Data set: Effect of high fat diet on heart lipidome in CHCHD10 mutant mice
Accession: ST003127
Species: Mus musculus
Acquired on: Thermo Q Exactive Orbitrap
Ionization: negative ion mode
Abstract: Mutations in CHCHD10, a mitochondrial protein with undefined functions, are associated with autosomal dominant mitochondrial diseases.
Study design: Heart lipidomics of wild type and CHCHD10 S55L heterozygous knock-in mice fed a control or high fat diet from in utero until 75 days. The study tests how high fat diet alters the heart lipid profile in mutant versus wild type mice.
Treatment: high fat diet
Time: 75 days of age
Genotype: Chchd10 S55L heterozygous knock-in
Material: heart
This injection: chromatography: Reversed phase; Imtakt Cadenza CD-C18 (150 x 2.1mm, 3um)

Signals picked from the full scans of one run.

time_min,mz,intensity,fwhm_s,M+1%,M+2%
22.13,379.157,7.0e4,92,-,-
22.13,600.897,6.8e4,14,-,-
22.13,570.902,5.1e4,14,46,-
22.13,496.103,4.9e4,34,-,-
22.13,756.374,4.7e4,6,-,-
22.13,631.891,4.1e4,13,-,-
22.13,744.628,4.0e4,13,-,-
22.14,602.893,1.6e5,27,43,30
22.14,326.188,1.5e5,101,-,-
22.14,632.887,1.2e5,17,-,-
22.14,782.390,1.1e5,7,44,94
22.14,601.897,7.6e4,23,-,-
22.14,741.638,5.1e4,9,-,-
22.14,724.648,4.1e4,11,-,-
22.16,1035.766,3.9e5,12,76,30
22.16,771.480,2.1e5,8,44,65
22.16,1054.787,1.0e5,9,65,-
22.16,396.147,9.8e4,36,-,-
22.16,958.792,6.7e4,14,83,-
22.16,407.188,5.8e4,42,-,-
22.16,781.511,5.5e4,7,-,-
22.18,807.458,1.4e5,7,37,86
22.18,806.599,1.2e5,14,54,-
22.18,857.675,1.1e5,9,-,-
22.18,833.701,8.9e4,11,47,-
22.18,745.633,7.9e4,15,52,-
22.18,254.065,6.9e4,95,-,-
22.18,972.807,6.9e4,11,68,-
22.18,248.922,6.4e4,43,-,-
22.18,846.680,5.2e4,11,-,-
22.18,1391.901,5.1e4,15,65,-
22.18,1120.744,4.3e4,9,69,-
22.18,814.632,4.1e4,8,66,-
22.18,986.823,4.0e4,9,76,-
22.20,784.624,2.2e5,8,40,-
22.20,760.609,2.0e5,14,54,-
22.20,715.621,1.7e5,9,51,-
22.20,688.604,7.9e4,8,47,-
22.20,424.178,7.9e4,36,-,-
22.20,1099.779,4.3e4,9,-,-
22.22,698.632,2.1e5,9,51,-
22.22,646.612,1.8e5,13,53,15
22.22,758.608,1.2e5,9,61,-
22.22,781.441,1.1e5,7,48,94
22.22,1515.929,7.6e4,9,88,-
22.22,393.172,7.6e4,83,-,-
22.22,718.639,6.4e4,8,60,-
22.22,654.605,5.5e4,8,-,-
22.22,1100.788,5.3e4,9,-,-
22.22,735.628,5.0e4,6,-,-
22.22,958.683,4.2e4,20,-,-
22.24,1493.950,4.5e5,9,90,-
22.24,890.687,2.2e5,9,60,20
22.24,916.703,2.2e5,8,47,20
22.24,780.583,1.7e5,7,45,15
22.24,1367.904,1.7e5,11,97,45
22.24,745.463,1.6e5,8,42,54
22.24,638.572,1.1e5,14,39,-
22.24,807.684,1.0e5,8,55,-
22.24,765.522,8.4e4,9,-,-
22.24,728.644,7.7e4,11,-,-
22.24,907.678,6.6e4,8,37,-
22.24,1417.915,5.7e4,13,72,-
22.24,676.626,4.6e4,8,-,-
22.24,692.541,4.0e4,12,-,-
22.24,933.695,3.9e4,9,58,-
22.26,620.597,3.4e5,7,45,10
22.26,734.593,3.3e5,8,49,10
22.26,932.777,1.0e5,8,58,-
22.26,946.792,1.0e5,7,53,-
22.26,1085.781,7.1e4,9,88,-
22.26,870.705,6.4e4,9,52,-
22.26,960.806,5.9e4,15,-,-
22.28,1565.957,4.8e5,13,63,46
22.28,887.725,2.6e5,11,52,19
22.28,1004.771,1.7e5,8,64,-
22.28,786.636,9.1e4,14,53,-
22.28,624.594,7.6e4,7,34,-
22.28,904.714,6.9e4,8,58,-
22.28,748.403,6.8e4,6,-,-
22.28,761.528,4.3e4,5,-,-
22.30,1030.786,1.2e5,10,67,17
22.32,650.611,6.5e4,12,66,-
22.34,1393.919,2.2e5,10,84,-
22.34,1569.980,1.8e5,14,86,-
22.34,1593.982,8.1e4,11,100,61
22.34,1441.916,5.1e4,8,89,-
22.34,1061.779,4.0e4,30,-,-
22.36,1419.935,3.0e5,14,81,-
22.38,1467.931,5.0e5,7,92,-
22.38,1541.950,1.2e5,7,102,-
22.38,1530.927,1.1e5,5,67,45
22.38,1552.909,9.8e4,5,84,69
22.38,1491.931,9.6e4,7,88,-
22.38,980.771,6.9e4,7,64,-
22.38,1006.784,5.0e4,14,56,-
22.38,1483.905,4.3e4,8,97,61
22.40,1012.771,3.2e5,14,61,-
22.40,828.650,2.0e5,7,54,20
22.40,755.653,7.1e4,7,33,-
